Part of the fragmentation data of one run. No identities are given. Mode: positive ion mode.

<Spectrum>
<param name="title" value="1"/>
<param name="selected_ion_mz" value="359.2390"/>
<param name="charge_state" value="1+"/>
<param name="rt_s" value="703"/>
<mz_array>167.2148 185.1182 216.1594 243.2492 247.1238 261.3153 285.1892 297.3423 299.1220 303.2156 309.2931 312.3297 315.3188 323.3316 327.3277 328.2171 329.2573 331.2845 341.3485</mz_array>
<intensity_array>4.6 37.0 4.2 10.5 6.5 6.7 8.4 7.6 100.0 13.5 6.3 4.1 11.6 4.5 44.7 5.2 9.7 4.6 60.9</intensity_array>
</Spectrum>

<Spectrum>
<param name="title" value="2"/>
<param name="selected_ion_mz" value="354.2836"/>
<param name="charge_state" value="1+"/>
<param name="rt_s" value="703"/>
<mz_array>103.0841 175.0889 337.3171</mz_array>
<intensity_array>100.0 89.6 19.8</intensity_array>
</Spectrum>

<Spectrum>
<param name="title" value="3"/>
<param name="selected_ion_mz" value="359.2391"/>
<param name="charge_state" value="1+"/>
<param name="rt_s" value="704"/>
<mz_array>167.1817 185.0443 295.3640 299.0731 301.2287 303.2793 312.2747 313.3103 327.3185 341.3571</mz_array>
<intensity_array>5.9 21.5 4.6 100.0 5.1 6.1 5.2 16.8 23.1 40.3</intensity_array>
</Spectrum>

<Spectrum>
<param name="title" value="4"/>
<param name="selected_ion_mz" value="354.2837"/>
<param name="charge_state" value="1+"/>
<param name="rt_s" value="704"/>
<mz_array>103.1061 175.1220 337.3559</mz_array>
<intensity_array>100.0 83.1 20.8</intensity_array>
</Spectrum>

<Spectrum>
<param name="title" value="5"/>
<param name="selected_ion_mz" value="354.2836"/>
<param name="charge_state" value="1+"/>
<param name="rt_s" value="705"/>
<mz_array>103.0782 175.0979 337.2915</mz_array>
<intensity_array>100.0 86.7 22.8</intensity_array>
</Spectrum>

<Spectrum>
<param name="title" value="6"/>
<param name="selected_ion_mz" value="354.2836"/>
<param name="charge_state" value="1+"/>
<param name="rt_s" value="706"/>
<mz_array>175.1452 337.3209</mz_array>
<intensity_array>100.0 28.0</intensity_array>
</Spectrum>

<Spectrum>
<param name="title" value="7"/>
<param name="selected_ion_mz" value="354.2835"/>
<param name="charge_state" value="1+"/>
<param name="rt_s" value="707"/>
<mz_array>103.1314 175.1139 337.3420</mz_array>
<intensity_array>100.0 81.8 21.0</intensity_array>
</Spectrum>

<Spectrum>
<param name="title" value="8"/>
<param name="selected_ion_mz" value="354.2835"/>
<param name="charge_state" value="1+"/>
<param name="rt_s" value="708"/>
<mz_array>103.0849 175.1047 337.3013</mz_array>
<intensity_array>100.0 85.3 19.4</intensity_array>
</Spectrum>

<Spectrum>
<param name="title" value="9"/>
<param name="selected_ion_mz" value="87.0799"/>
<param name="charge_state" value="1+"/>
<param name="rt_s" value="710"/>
<mz_array>55.0458 57.0332 69.0726</mz_array>
<intensity_array>100.0 12.2 20.6</intensity_array>
</Spectrum>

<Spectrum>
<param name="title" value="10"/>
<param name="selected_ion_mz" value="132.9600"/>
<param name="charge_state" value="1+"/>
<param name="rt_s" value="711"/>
<mz_array>87.0394 88.9644 100.9967 105.0935</mz_array>
<intensity_array>4.9 64.3 100.0 10.1</intensity_array>
</Spectrum>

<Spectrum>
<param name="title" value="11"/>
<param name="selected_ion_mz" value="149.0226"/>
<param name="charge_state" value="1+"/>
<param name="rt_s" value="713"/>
<mz_array>93.0437 107.1315 116.9459 119.0579 121.0804</mz_array>
<intensity_array>20.0 14.9 100.0 28.7 98.2</intensity_array>
</Spectrum>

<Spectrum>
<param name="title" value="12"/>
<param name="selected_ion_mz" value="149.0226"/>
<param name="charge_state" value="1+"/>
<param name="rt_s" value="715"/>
<mz_array>93.0969 116.9803 118.9863 121.0913 122.1046 131.1600 132.1370</mz_array>
<intensity_array>15.5 100.0 20.0 89.9 5.1 12.7 4.1</intensity_array>
</Spectrum>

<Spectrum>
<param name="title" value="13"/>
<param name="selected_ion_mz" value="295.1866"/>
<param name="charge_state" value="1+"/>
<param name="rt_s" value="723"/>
<mz_array>183.0640 223.1046 232.8623 239.3035 249.1342 251.0808 259.2822 262.2817 263.2451 264.2558 265.0763 267.2002 277.2527</mz_array>
<intensity_array>55.8 5.6 100.0 4.1 4.0 9.2 5.4 5.0 22.6 6.3 13.7 5.3 50.4</intensity_array>
</Spectrum>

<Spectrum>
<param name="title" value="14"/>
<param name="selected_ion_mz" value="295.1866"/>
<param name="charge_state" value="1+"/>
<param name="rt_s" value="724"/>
<mz_array>183.0256 219.0444 221.2316 223.0932 232.8828 237.1874 238.2589 245.2988 249.2274 251.1449 263.2554 265.2080 267.0969 277.2891 280.1809</mz_array>
<intensity_array>100.0 5.4 4.2 5.4 95.4 6.1 6.4 5.7 6.1 6.8 25.0 9.0 8.1 50.1 4.7</intensity_array>
</Spectrum>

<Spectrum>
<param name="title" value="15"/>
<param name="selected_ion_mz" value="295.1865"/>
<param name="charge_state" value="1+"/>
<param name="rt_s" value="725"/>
<mz_array>183.1001 218.9455 232.9204 237.2284 245.2550 249.2206 250.2361 251.1515 263.1519 265.0976 277.3451 280.3402</mz_array>
<intensity_array>100.0 5.8 94.0 4.8 4.2 5.3 8.7 4.6 19.6 13.6 34.4 7.4</intensity_array>
</Spectrum>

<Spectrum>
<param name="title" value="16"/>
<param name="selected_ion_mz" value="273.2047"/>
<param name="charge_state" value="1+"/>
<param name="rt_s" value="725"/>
<mz_array>129.0870 143.1087 161.0727 241.2155</mz_array>
<intensity_array>5.4 80.9 100.0 17.0</intensity_array>
</Spectrum>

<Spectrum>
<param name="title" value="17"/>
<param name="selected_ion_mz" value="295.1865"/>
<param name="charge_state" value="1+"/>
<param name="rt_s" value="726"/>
<mz_array>183.0888 218.9529 223.0209 232.9229 233.9106 249.3039 251.1394 252.2620 263.3323 265.1621 277.2931 281.2543</mz_array>
<intensity_array>100.0 6.0 4.0 90.7 5.3 4.8 7.8 5.5 11.2 5.5 39.2 4.0</intensity_array>
</Spectrum>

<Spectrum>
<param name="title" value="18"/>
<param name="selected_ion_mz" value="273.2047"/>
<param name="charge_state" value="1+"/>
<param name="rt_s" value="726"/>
<mz_array>129.0681 143.0613 161.0644 241.2346</mz_array>
<intensity_array>6.6 68.8 100.0 13.0</intensity_array>
</Spectrum>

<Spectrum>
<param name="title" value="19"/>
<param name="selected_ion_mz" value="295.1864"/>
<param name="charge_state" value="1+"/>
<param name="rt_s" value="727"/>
<mz_array>183.0617 223.1693 232.9221 233.9982 249.2334 251.0529 252.2098 262.7152 264.2333 265.1922 267.2437 279.2088</mz_array>
<intensity_array>100.0 7.9 76.2 4.4 4.4 9.7 4.7 6.1 7.5 6.1 4.2 5.1</intensity_array>
</Spectrum>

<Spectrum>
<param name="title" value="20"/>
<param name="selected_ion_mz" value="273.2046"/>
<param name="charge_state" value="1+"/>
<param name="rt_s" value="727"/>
<mz_array>129.1565 143.0756 161.0611 241.1137</mz_array>
<intensity_array>7.3 77.3 100.0 18.9</intensity_array>
</Spectrum>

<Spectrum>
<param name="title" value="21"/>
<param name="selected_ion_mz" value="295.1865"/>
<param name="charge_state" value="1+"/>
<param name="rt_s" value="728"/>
<mz_array>183.0638 203.0776 223.1582 232.9380 233.9977 237.1372 249.2355 251.2142 262.1631 263.2643 265.1769 277.2510</mz_array>
<intensity_array>76.4 4.7 5.3 100.0 6.4 5.5 4.2 7.5 4.1 12.2 12.8 32.8</intensity_array>
</Spectrum>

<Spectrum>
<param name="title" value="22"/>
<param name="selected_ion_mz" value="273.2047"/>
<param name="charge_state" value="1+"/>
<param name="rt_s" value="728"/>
<mz_array>129.0679 143.0780 161.1065 241.1636</mz_array>
<intensity_array>6.8 76.9 100.0 15.1</intensity_array>
</Spectrum>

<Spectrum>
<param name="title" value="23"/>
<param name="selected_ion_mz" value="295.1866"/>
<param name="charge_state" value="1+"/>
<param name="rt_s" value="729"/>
<mz_array>183.1753 218.9349 232.9563 234.0143 235.1122 238.2208 249.2144 251.0033 263.2927 264.3168 265.1989</mz_array>
<intensity_array>80.5 4.4 100.0 5.3 6.8 4.6 4.4 10.8 15.0 5.8 12.0</intensity_array>
</Spectrum>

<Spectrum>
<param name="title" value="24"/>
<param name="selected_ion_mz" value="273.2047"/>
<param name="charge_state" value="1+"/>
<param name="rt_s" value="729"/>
<mz_array>129.0636 143.0630 161.0824 241.1107</mz_array>
<intensity_array>7.2 69.8 100.0 16.9</intensity_array>
</Spectrum>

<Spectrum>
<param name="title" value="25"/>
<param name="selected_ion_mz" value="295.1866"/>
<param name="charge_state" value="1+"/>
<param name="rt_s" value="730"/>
<mz_array>183.0593 232.8887 233.8740 238.2070 251.0974 264.1582 265.1517 266.3149 267.1795 277.3027 279.0948 280.2312</mz_array>
<intensity_array>97.3 100.0 5.8 5.2 6.5 4.1 10.6 5.9 5.2 48.8 4.3 5.5</intensity_array>
</Spectrum>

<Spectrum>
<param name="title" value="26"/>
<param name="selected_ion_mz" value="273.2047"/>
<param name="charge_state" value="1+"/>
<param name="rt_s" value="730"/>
<mz_array>129.0017 143.0539 161.0473 241.1606</mz_array>
<intensity_array>7.2 73.0 100.0 15.4</intensity_array>
</Spectrum>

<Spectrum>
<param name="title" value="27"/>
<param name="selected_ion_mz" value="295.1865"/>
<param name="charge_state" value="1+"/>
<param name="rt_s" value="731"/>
<mz_array>182.9765 218.7917 232.8779 233.9652 237.0881 264.3035 265.1602 267.2562 277.2646</mz_array>
<intensity_array>66.9 4.4 100.0 6.6 5.0 5.9 8.3 4.9 35.7</intensity_array>
</Spectrum>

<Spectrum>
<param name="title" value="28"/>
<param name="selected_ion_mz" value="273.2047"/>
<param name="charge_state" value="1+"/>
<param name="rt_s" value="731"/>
<mz_array>129.1108 143.0733 161.0757 241.1006</mz_array>
<intensity_array>6.2 68.8 100.0 18.8</intensity_array>
</Spectrum>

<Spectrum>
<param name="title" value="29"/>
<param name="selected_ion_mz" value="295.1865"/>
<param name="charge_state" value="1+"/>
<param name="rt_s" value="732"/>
<mz_array>183.0688 232.8610 233.9444 235.1510 238.2867 245.2942 251.0427 252.1469 262.2661 263.2498 264.1581 265.1101 267.1576 277.3164 280.1963</mz_array>
<intensity_array>90.4 100.0 6.9 4.3 6.0 7.5 8.4 4.2 4.4 13.9 5.7 13.7 10.7 31.3 6.6</intensity_array>
</Spectrum>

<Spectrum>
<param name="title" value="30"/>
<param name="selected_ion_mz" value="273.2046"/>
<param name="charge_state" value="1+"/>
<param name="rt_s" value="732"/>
<mz_array>111.0230 129.0592 143.0636 161.0633 227.1386 228.2068 229.1868 230.1204 241.1732</mz_array>
<intensity_array>4.6 5.5 76.2 100.0 4.3 4.2 4.1 4.5 16.9</intensity_array>
</Spectrum>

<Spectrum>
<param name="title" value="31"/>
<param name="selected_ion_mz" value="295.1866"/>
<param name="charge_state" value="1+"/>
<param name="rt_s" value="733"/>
<mz_array>183.0193 232.8762 233.9515 251.1802 263.0414 264.2914 265.0256 267.1088 277.2874 280.2073</mz_array>
<intensity_array>71.6 100.0 5.5 4.6 20.0 7.4 6.9 6.2 24.4 6.9</intensity_array>
</Spectrum>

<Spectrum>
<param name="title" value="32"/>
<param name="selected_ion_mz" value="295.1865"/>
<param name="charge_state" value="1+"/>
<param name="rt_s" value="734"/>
<mz_array>183.0163 219.0292 232.8901 233.8785 237.2626 238.2049 251.1259 252.2188 263.2763 265.0626 267.2672</mz_array>
<intensity_array>46.3 4.1 100.0 4.3 4.0 5.4 7.9 5.0 10.1 8.8 5.3</intensity_array>
</Spectrum>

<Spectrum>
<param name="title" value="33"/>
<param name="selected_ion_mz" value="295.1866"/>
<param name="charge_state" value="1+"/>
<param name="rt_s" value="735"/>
<mz_array>183.0560 219.0376 232.9323 233.8810 251.0205 264.2615 265.0941 277.2883</mz_array>
<intensity_array>47.9 4.7 100.0 5.9 10.4 6.8 13.7 21.8</intensity_array>
</Spectrum>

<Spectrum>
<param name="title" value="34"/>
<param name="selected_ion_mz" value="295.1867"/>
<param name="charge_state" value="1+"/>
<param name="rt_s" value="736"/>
<mz_array>183.0569 232.8667 234.0101 251.0880 262.3228 263.2120 265.0616 267.2090 277.2356</mz_array>
<intensity_array>36.6 100.0 6.4 6.0 4.3 13.8 6.6 4.4 18.4</intensity_array>
</Spectrum>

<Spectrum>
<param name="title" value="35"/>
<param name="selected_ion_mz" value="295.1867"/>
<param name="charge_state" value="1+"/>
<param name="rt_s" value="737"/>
<mz_array>183.0039 219.0124 232.8766 233.9199 245.2523 251.0379 262.2513 263.1830 264.2610 265.1317 277.2064 278.1487</mz_array>
<intensity_array>37.0 6.4 100.0 4.0 4.7 9.4 4.4 10.4 7.4 9.7 20.1 4.2</intensity_array>
</Spectrum>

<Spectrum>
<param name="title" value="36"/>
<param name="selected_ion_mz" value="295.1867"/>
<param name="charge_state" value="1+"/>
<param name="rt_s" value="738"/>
<mz_array>183.0162 232.8872 233.9213 251.0885 263.2544 265.1762 267.2016 277.3108</mz_array>
<intensity_array>25.2 100.0 6.5 5.4 13.7 10.2 4.5 20.6</intensity_array>
</Spectrum>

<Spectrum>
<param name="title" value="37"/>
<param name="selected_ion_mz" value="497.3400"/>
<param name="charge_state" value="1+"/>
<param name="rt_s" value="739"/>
<mz_array>478.7280</mz_array>
<intensity_array>100.0</intensity_array>
</Spectrum>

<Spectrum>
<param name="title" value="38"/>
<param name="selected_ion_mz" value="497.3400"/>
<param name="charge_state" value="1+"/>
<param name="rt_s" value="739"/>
<mz_array>185.2022 479.4570</mz_array>
<intensity_array>6.1 100.0</intensity_array>
</Spectrum>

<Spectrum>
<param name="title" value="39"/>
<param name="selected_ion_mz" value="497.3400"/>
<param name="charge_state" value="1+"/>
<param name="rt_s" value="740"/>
<mz_array>478.6768 479.5219</mz_array>
<intensity_array>100.0 59.8</intensity_array>
</Spectrum>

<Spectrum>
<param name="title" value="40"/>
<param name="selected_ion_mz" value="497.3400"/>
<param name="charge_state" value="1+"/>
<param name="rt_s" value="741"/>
<mz_array>478.6601 479.5837</mz_array>
<intensity_array>100.0 61.9</intensity_array>
</Spectrum>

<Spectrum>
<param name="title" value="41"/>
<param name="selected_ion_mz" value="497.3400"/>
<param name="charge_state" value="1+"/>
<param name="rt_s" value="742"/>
<mz_array>184.1405 185.1177 479.4188 480.0708</mz_array>
<intensity_array>100.0 9.6 97.7 4.6</intensity_array>
</Spectrum>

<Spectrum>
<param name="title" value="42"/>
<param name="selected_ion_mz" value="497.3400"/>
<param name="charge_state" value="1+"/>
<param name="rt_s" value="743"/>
<mz_array>184.0704 185.0772 479.3668</mz_array>
<intensity_array>96.6 7.4 100.0</intensity_array>
</Spectrum>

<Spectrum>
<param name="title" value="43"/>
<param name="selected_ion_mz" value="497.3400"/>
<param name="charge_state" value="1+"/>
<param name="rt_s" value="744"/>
<mz_array>478.6773 479.4562</mz_array>
<intensity_array>100.0 45.7</intensity_array>
</Spectrum>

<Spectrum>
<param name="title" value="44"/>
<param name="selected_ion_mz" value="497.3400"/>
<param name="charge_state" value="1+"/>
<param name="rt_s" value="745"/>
<mz_array>185.1412 478.7031 479.5381</mz_array>
<intensity_array>4.0 100.0 63.3</intensity_array>
</Spectrum>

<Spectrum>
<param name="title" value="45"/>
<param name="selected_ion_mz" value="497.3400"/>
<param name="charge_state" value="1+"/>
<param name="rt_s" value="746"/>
<mz_array>478.6682 479.4076</mz_array>
<intensity_array>100.0 32.4</intensity_array>
</Spectrum>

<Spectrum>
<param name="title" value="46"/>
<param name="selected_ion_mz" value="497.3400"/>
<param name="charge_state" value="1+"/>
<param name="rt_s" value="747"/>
<mz_array>478.6737 479.4276</mz_array>
<intensity_array>100.0 38.4</intensity_array>
</Spectrum>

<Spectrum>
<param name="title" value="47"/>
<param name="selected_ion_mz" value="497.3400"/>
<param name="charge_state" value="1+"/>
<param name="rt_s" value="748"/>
<mz_array>184.1090 185.0819 479.3988</mz_array>
<intensity_array>100.0 7.6 76.5</intensity_array>
</Spectrum>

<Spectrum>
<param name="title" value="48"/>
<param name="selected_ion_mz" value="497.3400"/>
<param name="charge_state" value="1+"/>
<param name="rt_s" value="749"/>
<mz_array>184.1041 185.0802 479.4139</mz_array>
<intensity_array>100.0 6.9 74.5</intensity_array>
</Spectrum>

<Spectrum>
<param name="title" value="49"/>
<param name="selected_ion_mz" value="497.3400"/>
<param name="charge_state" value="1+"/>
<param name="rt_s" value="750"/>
<mz_array>184.0957 185.0756 479.4141</mz_array>
<intensity_array>100.0 8.6 83.6</intensity_array>
</Spectrum>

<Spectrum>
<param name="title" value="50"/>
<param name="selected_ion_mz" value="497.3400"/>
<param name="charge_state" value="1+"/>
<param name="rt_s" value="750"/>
<mz_array>184.1108 185.1008 479.4071</mz_array>
<intensity_array>100.0 8.9 89.9</intensity_array>
</Spectrum>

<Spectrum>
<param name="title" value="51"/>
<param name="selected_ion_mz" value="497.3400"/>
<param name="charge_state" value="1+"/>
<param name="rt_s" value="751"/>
<mz_array>185.0882 479.3660</mz_array>
<intensity_array>8.5 100.0</intensity_array>
</Spectrum>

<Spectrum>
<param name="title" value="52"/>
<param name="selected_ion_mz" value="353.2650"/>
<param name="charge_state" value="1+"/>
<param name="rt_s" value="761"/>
<mz_array>205.1354 215.0918 227.2817 237.1593 241.1546 277.2787 279.3146 281.2031 282.2427 293.1845 294.3249 295.2707 297.2739 308.2600 309.2580 310.7557 321.3694 323.0186 325.1261 335.2438 336.4146 338.3955</mz_array>
<intensity_array>9.8 9.9 10.7 18.4 14.0 9.5 13.4 21.6 12.6 75.9 12.4 12.9 31.7 43.3 48.0 51.6 73.3 100.0 72.4 79.0 67.4 9.8</intensity_array>
</Spectrum>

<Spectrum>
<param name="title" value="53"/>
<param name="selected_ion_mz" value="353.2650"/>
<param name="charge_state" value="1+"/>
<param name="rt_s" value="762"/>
<mz_array>191.0798 195.2097 197.0547 211.2147 217.1884 225.2466 241.1511 263.2127 279.2987 281.2815 293.2050 296.2618 307.3101 309.3401 311.3098 320.3486 321.3349 322.2680 323.1569 325.1718 335.3730 350.3464</mz_array>
<intensity_array>14.4 13.2 26.6 11.7 14.6 18.4 29.3 15.0 16.6 40.0 89.7 21.6 67.5 32.6 18.4 72.8 47.2 28.2 68.3 48.0 100.0 11.8</intensity_array>
</Spectrum>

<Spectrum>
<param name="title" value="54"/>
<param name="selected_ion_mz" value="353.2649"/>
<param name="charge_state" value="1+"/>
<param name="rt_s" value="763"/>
<mz_array>177.0791 214.0157 216.1268 279.3015 283.1948 293.2197 294.2954 295.3532 296.3051 306.3409 307.3434 308.3413 309.1861 310.2752 311.1659 320.1799 321.3763 323.1745 324.2043 325.1236 333.0251 338.3089</mz_array>
<intensity_array>9.9 11.8 19.0 8.6 9.7 100.0 15.7 9.6 17.6 8.4 19.2 22.5 53.5 41.1 21.4 38.4 78.3 53.9 11.2 58.8 9.3 16.1</intensity_array>
</Spectrum>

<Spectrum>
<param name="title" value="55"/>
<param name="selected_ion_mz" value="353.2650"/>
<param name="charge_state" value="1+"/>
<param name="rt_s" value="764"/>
<mz_array>188.0885 228.1535 266.2422 279.2418 293.0353 293.9180 295.2907 297.2904 306.2343 308.1745 309.2577 310.2810 311.1318 320.3052 321.2677 322.3325 322.9920 325.2275 335.2984 336.3331 337.3600 341.0605</mz_array>
<intensity_array>20.4 20.7 24.6 18.8 58.0 21.5 36.5 27.6 27.6 53.0 99.8 45.2 16.4 55.0 65.4 33.2 100.0 58.3 90.6 39.9 16.5 18.0</intensity_array>
</Spectrum>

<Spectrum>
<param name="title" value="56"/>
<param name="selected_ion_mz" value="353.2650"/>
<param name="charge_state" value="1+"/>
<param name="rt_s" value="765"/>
<mz_array>242.2858 245.2309 251.2299 281.2773 293.1755 294.1410 295.1754 296.3019 297.3424 307.3192 308.3108 309.1780 310.3505 311.2881 321.3645 322.8326 325.1650 335.4047 336.3767 337.3385 338.3342 341.1729</mz_array>
<intensity_array>14.3 13.8 16.0 18.7 100.0 13.2 15.1 17.1 18.1 48.6 27.5 58.2 33.4 14.7 50.1 84.9 66.4 59.6 62.7 12.8 24.5 16.0</intensity_array>
</Spectrum>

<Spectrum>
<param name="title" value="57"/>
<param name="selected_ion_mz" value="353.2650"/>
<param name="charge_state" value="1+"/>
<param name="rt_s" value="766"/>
<mz_array>199.2303 201.2218 227.2196 279.2117 293.2064 294.2574 297.3443 299.3242 307.3361 308.3806 309.2628 310.2488 311.2311 321.3248 322.2982 323.0071 324.2332 325.1102 334.3876 337.2012 338.6986 341.1031</mz_array>
<intensity_array>14.1 12.5 9.4 27.7 100.0 16.5 28.4 10.9 26.0 41.7 48.7 10.9 34.7 29.5 9.3 57.3 23.7 65.4 23.4 12.7 14.1 15.1</intensity_array>
</Spectrum>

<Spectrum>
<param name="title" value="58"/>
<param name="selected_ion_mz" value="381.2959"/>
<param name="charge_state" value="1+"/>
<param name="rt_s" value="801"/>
<mz_array>210.0252 235.1673 269.1612 283.2389 291.3297 295.3309 306.3189 319.2347 320.3988 321.3373 324.7143 335.3705 336.3232 337.1867 338.3152 345.2787 349.3127 350.1782 351.2369 352.8078 362.3903 363.3493</mz_array>
<intensity_array>14.6 10.2 58.4 24.3 20.8 15.0 9.5 9.6 18.2 62.4 26.8 62.5 69.5 14.7 17.9 14.8 100.0 16.1 23.6 12.3 14.0 67.9</intensity_array>
</Spectrum>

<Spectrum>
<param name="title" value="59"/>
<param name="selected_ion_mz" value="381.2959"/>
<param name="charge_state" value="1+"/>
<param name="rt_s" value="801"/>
<mz_array>227.1982 265.2249 269.1372 279.2905 281.1665 283.2473 299.3493 309.3765 320.7336 321.3571 323.3949 325.2267 335.2000 336.4036 337.2820 338.3159 348.2826 349.2482 351.2268 353.1701 363.3133 364.3243</mz_array>
<intensity_array>9.8 13.3 17.1 14.6 10.3 10.0 14.9 16.9 17.4 68.3 22.7 23.2 50.4 32.3 22.0 24.7 32.9 100.0 18.7 13.4 50.2 10.4</intensity_array>
</Spectrum>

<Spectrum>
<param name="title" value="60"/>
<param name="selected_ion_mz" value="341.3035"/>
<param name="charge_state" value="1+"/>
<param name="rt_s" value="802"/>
<mz_array>103.1077 109.1385 111.1523 123.1412 125.1670 135.1326 137.1683 139.1334 151.1501 153.1696 167.2158 173.1167 177.1863 179.1743 187.1502 191.2022 201.1913 229.2390 265.3280 295.2900 309.3452 323.3094</mz_array>
<intensity_array>10.0 100.0 50.7 81.0 16.6 8.5 49.6 11.1 23.3 11.6 8.3 7.2 6.8 9.2 15.8 6.8 15.8 10.1 8.3 25.4 24.1 16.7</intensity_array>
</Spectrum>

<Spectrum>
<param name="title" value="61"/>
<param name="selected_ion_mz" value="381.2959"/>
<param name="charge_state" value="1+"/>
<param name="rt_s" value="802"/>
<mz_array>167.1529 209.1760 210.1420 223.0740 265.3022 269.2440 279.1999 291.3011 308.7283 309.8217 319.2368 321.2469 323.2816 325.2228 335.2882 336.3297 338.3452 345.2464 349.3738 352.1436 363.3514 381.2905</mz_array>
<intensity_array>11.1 19.3 15.7 12.8 11.1 12.3 14.2 16.8 14.2 11.2 11.4 77.9 12.0 35.9 30.0 34.1 23.7 15.7 100.0 11.8 74.4 18.9</intensity_array>
</Spectrum>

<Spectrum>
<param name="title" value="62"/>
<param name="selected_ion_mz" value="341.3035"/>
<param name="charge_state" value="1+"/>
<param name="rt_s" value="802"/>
<mz_array>121.1360 123.1535 125.1425 149.1742 151.1680 153.1841 159.1320 165.1964 167.2073 173.1782 187.1745 193.1827 201.2046 215.2305 229.2523 243.2999 247.2939 277.3016 286.0039 295.2776 309.3480 323.3846</mz_array>
<intensity_array>10.2 100.0 18.9 9.9 30.4 10.8 9.7 18.7 9.8 11.0 15.7 19.6 21.8 16.8 17.3 10.1 6.5 11.6 17.3 22.5 26.2 17.8</intensity_array>
</Spectrum>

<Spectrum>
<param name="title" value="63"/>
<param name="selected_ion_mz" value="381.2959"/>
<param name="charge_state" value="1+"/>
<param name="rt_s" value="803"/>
<mz_array>177.1743 210.0642 227.2389 269.0641 285.1867 291.1277 291.8119 305.3415 309.8560 319.2711 321.3844 322.2222 325.1858 335.3459 336.3641 337.2693 338.2653 339.2147 345.3136 349.3633 354.0918 362.7491</mz_array>
<intensity_array>19.3 49.4 27.3 62.4 26.0 21.9 29.2 32.1 20.0 45.8 86.2 23.7 25.1 94.5 51.6 40.2 49.6 26.2 88.8 100.0 37.5 26.7</intensity_array>
</Spectrum>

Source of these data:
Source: Homo sapiens
Mass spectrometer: LTQ Orbitrap Velos (Thermo Scientific)
Material: maternal plasma
Study: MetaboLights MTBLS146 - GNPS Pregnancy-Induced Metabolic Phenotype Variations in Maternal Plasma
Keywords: Homo sapiens
